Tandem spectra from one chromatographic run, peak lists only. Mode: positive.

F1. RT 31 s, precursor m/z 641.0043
247.938  125
408.909  208
421.876  135
425.215  166
438.484  161
462.971  130
474.990  151
477.992  146
508.540  114
514.938  109
536.918  104
543.991  135
562.039  104
600.762  151
602.026  297
603.022  193
621.997  193
641.005  999

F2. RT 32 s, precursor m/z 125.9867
84.960  999
102.969  148
107.978  50

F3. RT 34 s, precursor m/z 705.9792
80.950  61
264.930  61
355.389  54
390.881  39
425.260  57
539.130  41
543.800  64
571.961  48
581.989  43
582.801  75
594.878  59
602.027  82
614.727  50
644.012  999
645.017  154
646.026  54
685.982  43
705.976  241

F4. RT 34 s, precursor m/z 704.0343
80.944  50
227.924  47
333.409  42
390.071  38
418.030  45
485.099  44
521.960  38
540.030  44
549.373  44
561.024  45
602.021  97
611.928  38
641.003  47
644.010  999
644.093  49
644.924  56
645.011  185
650.463  44

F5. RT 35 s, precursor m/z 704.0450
214.997  50
224.982  50
248.000  71
271.937  47
298.844  54
311.964  41
385.032  52
518.002  71
518.371  71
542.938  54
574.852  56
602.022  172
605.186  71
622.038  110
623.032  69
641.011  45
644.012  999
645.008  151

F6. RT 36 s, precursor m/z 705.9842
131.984  48
191.957  46
266.967  33
434.923  31
539.007  46
562.820  50
564.997  31
593.990  58
602.031  62
622.020  116
635.944  56
643.925  35
644.009  999
644.382  52
644.959  35
645.002  189
649.996  41
705.981  180

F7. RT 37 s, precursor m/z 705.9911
195.018  31
211.267  22
248.984  43
281.947  27
314.980  28
328.123  42
423.751  23
455.995  24
476.408  26
593.334  53
593.998  23
602.015  72
622.020  30
643.878  24
644.011  999
644.944  37
645.013  204
685.954  23

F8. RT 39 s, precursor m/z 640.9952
194.877  79
239.983  150
241.907  109
251.054  75
272.957  75
292.871  64
372.886  94
397.971  71
404.929  71
480.325  109
512.421  67
567.977  75
572.921  79
582.012  153
602.020  281
623.042  67
631.495  75
641.002  999

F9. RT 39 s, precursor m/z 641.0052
135.003  148
246.928  178
253.953  222
255.020  207
288.862  148
333.027  192
362.038  170
384.937  163
409.866  222
441.452  215
475.990  207
525.941  200
542.008  207
566.684  163
582.017  207
602.027  999
637.989  200
641.003  733

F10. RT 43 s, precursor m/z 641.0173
174.039  367
212.916  323
245.944  264
349.756  294
406.457  397
444.471  529
476.837  264
478.962  279
504.681  500
540.013  632
541.993  308
567.516  308
576.829  367
582.001  382
582.820  485
602.025  999
604.022  353
634.222  353

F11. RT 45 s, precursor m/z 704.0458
83.020  75
84.904  25
248.969  36
266.970  39
303.973  40
324.020  25
358.001  38
370.011  31
391.999  26
525.050  30
601.864  25
602.026  71
614.939  26
622.025  29
628.960  30
644.011  999
645.013  152
646.017  42

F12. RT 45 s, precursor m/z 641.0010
245.940  40
250.934  50
288.927  48
334.006  40
391.986  40
440.970  60
458.938  46
469.925  46
486.089  58
494.459  46
521.992  44
552.671  44
561.487  54
582.021  50
602.024  296
603.040  77
622.029  101
641.002  999

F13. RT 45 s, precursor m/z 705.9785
135.000  56
205.053  75
284.954  52
296.001  45
393.978  54
406.929  46
456.919  48
503.999  37
522.000  45
569.966  37
582.019  35
602.036  46
622.039  77
625.082  58
644.016  999
645.020  238
645.168  68
685.972  37

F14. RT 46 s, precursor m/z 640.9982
149.943  240
254.898  166
274.935  176
373.967  185
432.922  204
438.995  213
455.993  240
475.150  194
479.985  287
520.941  194
541.009  389
542.005  240
546.769  287
602.031  999
604.029  213
622.037  185
623.010  250
641.003  833

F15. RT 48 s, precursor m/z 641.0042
265.909  142
311.943  130
314.829  136
351.966  154
376.933  160
406.994  216
425.928  191
447.929  166
520.976  142
541.997  216
548.773  185
570.244  173
582.005  271
602.026  851
622.040  136
623.027  160
625.988  173
641.007  999

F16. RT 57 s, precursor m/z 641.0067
271.948  198
279.976  135
280.992  135
288.724  152
318.993  147
320.954  169
373.961  152
472.776  141
475.998  152
481.928  192
494.480  147
515.938  141
518.005  344
562.010  215
573.382  135
580.910  141
602.019  632
640.999  999

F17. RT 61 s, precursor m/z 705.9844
84.080  42
168.011  52
188.010  38
249.026  40
254.925  47
309.023  52
329.766  52
413.908  47
539.982  68
547.818  40
569.237  47
602.014  160
602.741  47
622.027  40
644.015  999
645.009  231
646.006  47
685.978  75

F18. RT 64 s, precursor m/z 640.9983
208.976  119
215.021  86
357.008  95
393.955  128
444.959  95
454.789  124
454.872  95
499.984  100
522.481  133
523.833  109
527.469  119
539.008  133
541.919  95
562.016  105
582.032  124
602.024  442
637.969  166
641.005  999

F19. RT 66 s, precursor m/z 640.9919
226.923  157
246.922  143
261.923  214
327.957  193
329.952  143
337.022  143
373.974  157
426.910  193
455.920  136
490.008  136
518.006  185
519.993  128
538.007  136
583.024  143
602.021  471
602.079  314
603.009  128
640.997  999

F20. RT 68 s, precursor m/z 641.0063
212.915  128
254.927  155
270.926  203
299.961  162
315.007  257
323.955  223
340.331  128
373.870  142
376.974  196
398.932  182
415.987  149
455.982  162
532.399  135
542.288  128
545.923  162
602.030  797
623.012  243
641.002  999

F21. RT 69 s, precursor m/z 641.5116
228.960  193
247.913  177
276.944  242
288.989  193
313.134  193
334.945  298
372.969  177
435.408  201
449.974  185
502.807  282
508.892  210
530.459  201
546.888  201
562.007  298
602.023  999
622.009  217
639.902  210
641.512  242

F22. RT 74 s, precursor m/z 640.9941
234.007  282
292.940  397
373.961  320
375.019  333
400.848  320
428.928  295
459.894  320
466.936  435
471.327  410
491.960  307
495.924  295
522.393  358
560.783  346
562.009  397
601.938  295
602.026  999
609.932  295
616.408  295

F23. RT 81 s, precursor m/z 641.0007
125.980  186
239.988  207
285.957  179
289.949  165
291.016  158
311.938  152
314.768  227
375.914  220
439.970  138
445.327  145
471.935  145
511.832  152
550.467  158
596.823  172
602.025  999
613.366  207
622.033  379
641.000  813

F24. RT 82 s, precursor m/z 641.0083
204.979  77
220.971  70
285.952  88
351.971  98
353.943  67
361.943  63
388.851  74
397.965  95
473.000  70
481.539  98
495.357  81
564.567  81
582.027  98
602.015  422
603.044  158
624.037  74
637.979  148
641.002  999

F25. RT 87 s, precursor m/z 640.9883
168.005  231
192.091  286
225.968  340
232.938  209
249.991  220
310.928  329
331.960  351
339.296  275
393.971  275
447.221  187
495.931  209
499.991  220
518.001  286
522.464  242
600.305  231
602.021  999
602.549  231
606.000  450

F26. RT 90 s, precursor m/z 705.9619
86.098  56
187.967  36
225.101  36
243.945  36
358.305  36
402.831  41
455.980  40
477.990  30
514.030  33
535.977  33
539.981  31
548.794  38
554.870  36
608.435  40
644.010  999
644.889  54
645.010  151
660.022  36

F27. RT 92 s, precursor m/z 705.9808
158.997  52
225.930  60
286.988  58
300.997  71
360.914  84
582.021  63
602.017  115
622.030  60
623.026  92
641.018  107
644.007  999
644.773  76
645.016  370
645.094  87
646.009  81
688.947  76
697.998  63
705.979  150

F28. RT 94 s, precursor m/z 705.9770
181.095  63
283.014  58
291.002  58
299.924  63
302.981  84
376.035  79
397.788  79
538.022  84
546.378  68
551.986  71
589.482  68
602.011  73
622.028  107
642.013  66
644.012  999
644.110  84
645.016  391
646.023  73

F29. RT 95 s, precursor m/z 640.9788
206.969  253
247.927  253
268.881  264
286.972  299
289.939  299
317.009  241
337.015  299
348.016  551
356.844  218
372.006  402
414.997  287
463.940  230
494.913  230
501.980  287
534.978  253
581.999  230
582.027  471
602.020  999

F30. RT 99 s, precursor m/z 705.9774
84.080  45
283.053  47
304.868  67
335.933  39
540.869  39
566.900  57
578.188  37
582.015  128
583.033  53
588.910  45
622.028  124
623.018  47
641.010  53
644.011  999
645.009  93
646.010  39
685.980  71
705.980  142

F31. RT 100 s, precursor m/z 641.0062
167.019  278
212.915  544
244.945  316
264.881  253
279.927  316
310.921  265
310.969  291
331.950  354
334.873  265
491.579  329
517.010  329
522.379  480
540.027  354
542.043  278
562.046  367
602.018  999
603.033  341
622.004  278

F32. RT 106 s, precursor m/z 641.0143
259.957  342
269.966  271
290.008  300
323.980  328
345.218  271
378.233  300
430.847  285
431.980  342
440.844  314
460.981  257
504.820  514
518.000  528
522.015  300
538.000  442
542.023  300
582.013  999
602.004  785
624.205  371

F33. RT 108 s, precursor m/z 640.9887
167.989  190
269.952  228
352.023  200
368.999  247
371.962  219
413.978  276
416.038  266
418.865  200
455.982  209
469.825  247
498.018  209
529.950  247
563.009  209
582.017  399
601.927  228
602.030  999
603.019  333
622.023  285

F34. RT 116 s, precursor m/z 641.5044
224.798  261
243.915  261
246.927  272
254.936  307
266.994  386
337.996  261
343.815  261
390.954  363
419.016  272
455.990  284
551.776  374
560.355  318
562.009  397
579.940  329
602.014  999
603.023  397
622.054  284
641.502  920

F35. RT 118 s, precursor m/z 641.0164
83.020  236
224.012  301
252.929  247
286.869  290
297.990  290
333.012  258
338.989  247
348.827  365
393.970  312
473.993  312
486.845  258
497.313  376
529.041  279
544.028  258
582.786  333
602.005  999
603.016  473
622.015  258

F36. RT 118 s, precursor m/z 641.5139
286.985  135
287.948  156
291.016  198
316.946  120
329.962  120
331.951  125
369.966  141
394.891  120
410.859  135
418.010  125
454.000  130
454.066  172
458.970  167
501.019  177
509.396  130
582.006  182
600.896  125
602.021  999

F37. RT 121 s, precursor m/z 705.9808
84.960  55
120.980  50
212.986  46
331.096  42
389.994  61
527.025  57
531.335  55
588.927  61
590.722  48
602.030  63
611.468  75
620.505  46
622.028  71
644.014  999
645.012  149
646.018  71
647.024  65
705.976  124

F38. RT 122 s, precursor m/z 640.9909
136.923  78
210.929  90
229.972  87
271.971  78
319.013  120
349.908  81
402.020  75
511.797  69
518.003  75
546.384  102
558.031  66
579.986  69
582.034  105
602.026  377
603.021  141
609.056  93
622.071  84
640.999  999

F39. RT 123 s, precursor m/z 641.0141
212.917  107
290.959  98
291.098  64
309.952  67
332.920  61
360.992  64
391.073  58
457.054  58
501.982  73
515.111  64
519.992  70
529.054  58
582.029  76
602.024  327
603.016  82
622.031  159
631.338  110
641.008  999

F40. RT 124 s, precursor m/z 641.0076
183.953  116
207.019  111
213.934  197
223.031  131
243.925  121
277.983  141
312.990  111
382.958  111
445.084  136
515.927  151
556.862  116
561.838  151
594.476  141
602.024  999
603.020  136
635.983  146
638.984  131
640.998  696

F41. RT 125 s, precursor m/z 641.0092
193.942  104
254.916  97
262.955  83
269.933  108
287.949  86
353.946  79
422.365  93
431.918  75
473.979  119
498.008  83
503.025  108
517.992  93
527.239  104
531.456  79
559.609  79
601.992  273
602.027  460
641.007  999

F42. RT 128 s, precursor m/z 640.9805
140.034  227
205.031  291
254.929  254
263.945  263
312.927  273
426.875  236
464.312  254
536.834  245
540.012  300
544.001  254
544.794  245
580.892  245
582.025  336
602.018  999
603.039  291
604.030  236
617.983  291
622.075  273

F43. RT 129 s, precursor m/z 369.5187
204.975  428
247.929  553
270.949  571
296.076  482
307.979  428
318.002  945
327.995  589
329.003  839
330.390  553
331.001  428
334.054  589
347.982  428
348.998  749
351.032  464
351.768  571
353.193  606
358.985  518
360.011  999

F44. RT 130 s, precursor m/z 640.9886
274.940  318
288.931  238
350.946  272
351.958  329
359.041  227
370.969  227
373.958  227
393.963  295
400.884  318
407.090  227
513.959  250
521.004  250
540.006  465
552.840  363
582.015  295
582.052  272
602.016  999
630.996  375

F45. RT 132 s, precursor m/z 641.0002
134.925  68
267.927  86
291.967  62
307.862  91
315.795  109
373.975  104
396.974  86
420.496  88
499.986  83
540.040  70
542.006  122
582.011  78
600.974  65
601.969  120
602.020  172
603.016  91
620.014  88
640.997  999

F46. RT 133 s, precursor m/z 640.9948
203.058  73
278.895  112
337.959  89
379.188  128
457.985  99
475.520  105
481.065  96
509.923  105
568.930  93
586.992  105
602.018  271
602.372  89
622.019  175
631.012  80
638.987  102
639.038  99
639.103  89
640.999  999

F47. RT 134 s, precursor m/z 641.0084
156.976  464
174.936  446
331.951  464
382.998  393
385.857  410
391.021  446
393.011  535
395.825  446
444.848  410
478.853  393
478.892  624
517.996  606
540.012  892
560.951  464
563.810  660
579.828  518
602.029  999
603.190  553

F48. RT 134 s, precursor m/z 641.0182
238.988  153
266.020  191
278.947  110
279.025  129
309.967  96
351.965  129
367.816  110
388.878  105
509.018  110
543.881  129
558.820  105
572.955  148
582.017  182
602.022  999
603.010  115
604.015  96
622.018  186
623.050  182

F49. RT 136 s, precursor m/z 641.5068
199.072  192
201.909  163
237.068  244
246.986  163
254.928  163
269.908  244
272.963  215
322.009  170
331.957  222
349.064  215
453.990  326
455.996  207
489.944  170
542.040  185
575.326  252
602.022  999
602.092  229
641.509  629

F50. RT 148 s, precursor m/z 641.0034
185.960  115
212.919  90
231.018  101
246.919  125
298.235  90
311.046  94
316.266  104
450.976  94
518.003  132
562.009  115
571.491  97
581.009  94
582.018  115
601.705  108
602.026  442
602.446  118
603.043  171
641.000  999

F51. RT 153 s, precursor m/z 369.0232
77.992  463
121.067  512
225.052  731
247.944  560
251.948  512
269.938  463
290.008  999
291.937  487
292.798  755
318.012  634
328.078  707
331.999  487
337.723  585
343.885  634
345.973  512
348.029  999
348.690  512
349.008  634

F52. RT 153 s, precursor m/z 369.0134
139.037  400
180.921  282
181.891  388
183.003  329
192.972  282
235.013  317
236.936  282
263.097  341
283.966  364
321.114  270
324.909  376
329.004  694
333.888  364
334.317  341
348.002  482
348.733  306
349.009  999
358.014  458

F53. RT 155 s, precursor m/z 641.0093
168.003  139
265.944  115
274.926  196
328.979  124
334.956  177
348.865  115
366.920  124
387.340  143
402.892  120
456.024  134
472.055  115
487.329  124
503.918  124
542.006  229
560.783  120
563.505  143
602.032  172
641.007  999

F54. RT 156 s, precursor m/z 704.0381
118.918  26
204.985  35
369.911  34
392.015  33
398.860  31
496.922  25
534.512  34
578.343  31
620.520  28
622.009  76
622.065  45
623.856  26
641.602  31
644.011  999
645.016  114
650.206  30
664.994  30
683.012  25

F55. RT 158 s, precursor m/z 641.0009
269.938  178
272.980  164
303.991  164
311.950  171
327.996  294
340.877  185
393.421  240
393.986  219
455.996  150
459.980  137
522.000  137
528.856  205
562.000  137
570.802  178
582.009  246
585.853  212
602.019  999
640.998  650

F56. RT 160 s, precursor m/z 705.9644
130.994  63
225.940  69
283.278  67
311.950  63
370.934  59
394.829  59
454.962  65
500.873  67
543.901  65
591.579  69
602.025  72
622.020  163
644.012  999
645.010  199
645.043  117
645.093  89
704.355  69
705.962  100

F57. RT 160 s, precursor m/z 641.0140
226.961  134
245.908  130
287.059  103
290.890  158
331.960  99
351.939  95
371.914  91
393.964  190
394.978  99
403.921  118
419.024  162
424.355  115
444.988  126
539.982  99
542.002  233
562.034  253
602.024  399
641.006  999

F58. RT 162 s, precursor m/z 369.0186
148.988  169
191.965  338
212.917  207
252.926  184
268.924  238
281.958  223
288.984  369
289.687  269
294.024  192
305.042  215
329.005  400
337.031  300
341.034  230
342.336  223
346.990  223
348.921  192
349.004  999
367.167  284

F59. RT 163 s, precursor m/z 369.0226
115.035  820
134.972  856
139.039  749
185.805  928
185.950  856
223.911  678
229.923  856
239.126  749
280.037  928
285.956  820
309.063  999
329.292  713
329.693  713
330.237  713
331.969  820
348.340  785
360.008  892
367.215  749

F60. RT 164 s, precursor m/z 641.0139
186.962  236
249.967  280
254.922  224
275.053  247
276.980  258
289.941  348
321.359  280
327.955  258
334.937  247
351.956  292
418.943  404
456.982  236
485.326  258
497.979  348
582.010  280
582.446  303
583.914  258
602.020  999

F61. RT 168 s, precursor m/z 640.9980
151.008  166
215.989  266
227.003  173
229.933  213
289.967  220
308.999  206
368.882  173
373.975  273
416.819  193
453.883  233
455.993  220
506.449  193
522.870  186
547.870  193
582.035  173
602.020  573
602.955  173
641.000  999

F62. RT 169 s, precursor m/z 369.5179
135.107  518
164.959  518
177.981  666
200.966  518
229.919  462
236.940  500
283.015  740
284.934  481
289.990  999
297.987  481
322.986  462
329.005  666
330.003  500
331.066  647
348.048  592
349.005  518
358.011  796
366.945  462

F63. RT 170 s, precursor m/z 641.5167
212.917  306
224.964  284
225.884  352
301.058  284
310.012  352
400.000  465
459.968  352
477.990  340
518.005  329
523.898  409
582.002  306
587.976  340
602.018  999
602.070  318
603.023  443
617.950  409
627.260  306
634.804  329

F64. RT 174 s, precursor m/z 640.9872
212.911  168
251.915  161
270.855  228
275.942  134
276.894  201
315.019  134
324.101  355
359.247  194
363.966  161
450.900  215
452.993  181
550.938  168
554.839  201
562.054  154
602.020  362
602.048  375
621.883  154
640.992  999

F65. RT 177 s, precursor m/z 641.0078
126.001  101
165.929  131
212.915  139
250.030  126
250.987  131
292.955  118
332.149  101
388.939  122
420.816  101
460.018  135
539.995  139
559.965  118
562.949  126
576.422  148
602.026  818
602.092  114
622.023  110
641.005  999

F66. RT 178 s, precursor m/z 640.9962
229.928  147
267.908  110
270.720  152
302.945  106
349.354  120
373.846  138
384.860  106
407.817  129
416.907  106
458.466  134
517.995  129
527.592  115
542.004  106
562.012  262
572.638  106
585.797  106
602.022  529
641.003  999

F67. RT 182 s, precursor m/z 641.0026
125.990  103
170.996  112
229.920  271
232.734  112
316.922  146
445.404  155
497.916  142
502.430  116
509.938  129
538.012  129
541.437  146
553.463  112
555.089  181
564.943  129
602.022  400
603.028  151
637.451  125
640.999  999

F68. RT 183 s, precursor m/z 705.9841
100.949  37
193.032  32
276.854  27
331.957  32
378.005  37
478.026  35
566.941  32
568.893  28
574.996  46
606.898  33
622.016  35
644.012  999
645.020  149
646.008  28
649.749  35
650.024  31
665.011  28
705.979  135

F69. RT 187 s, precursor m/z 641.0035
115.969  97
125.992  84
222.012  87
224.960  100
247.028  87
413.717  90
414.723  80
428.446  94
475.132  84
518.532  90
520.018  80
539.973  110
559.951  84
596.987  120
602.037  408
603.038  140
615.944  107
640.998  999

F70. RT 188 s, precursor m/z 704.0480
84.961  95
270.038  80
314.906  105
325.049  76
360.423  67
376.969  73
377.996  102
395.923  111
401.011  86
487.462  134
540.008  95
549.350  67
622.037  115
644.011  999
644.896  80
645.012  197
646.031  70
681.037  89

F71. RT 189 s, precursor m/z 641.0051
207.952  124
254.926  89
276.990  89
286.922  97
336.993  101
471.064  166
515.899  93
518.890  132
522.018  128
527.536  97
538.137  128
556.016  112
561.828  97
562.821  97
572.001  93
602.036  395
619.994  120
641.001  999

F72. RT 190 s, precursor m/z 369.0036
131.996  431
151.099  396
176.936  586
236.062  534
237.147  551
243.938  999
251.952  431
272.899  534
297.974  551
311.941  517
323.060  534
329.001  964
338.000  500
348.731  517
348.982  482
353.424  637
358.019  723
358.965  465

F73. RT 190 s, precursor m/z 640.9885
231.908  510
251.081  488
270.944  643
293.012  577
331.953  754
494.936  643
508.429  710
517.988  621
518.101  777
518.972  688
539.992  999
582.011  888
591.509  510
599.250  643
602.016  799
603.028  910
622.837  643
624.845  555

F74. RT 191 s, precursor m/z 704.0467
80.945  70
83.061  53
255.062  48
261.007  46
371.006  42
373.978  44
411.953  53
455.803  57
479.981  64
558.964  42
583.884  55
622.035  136
641.017  106
644.012  999
645.003  185
677.981  46
685.034  73
686.284  59

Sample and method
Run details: blank or medium control
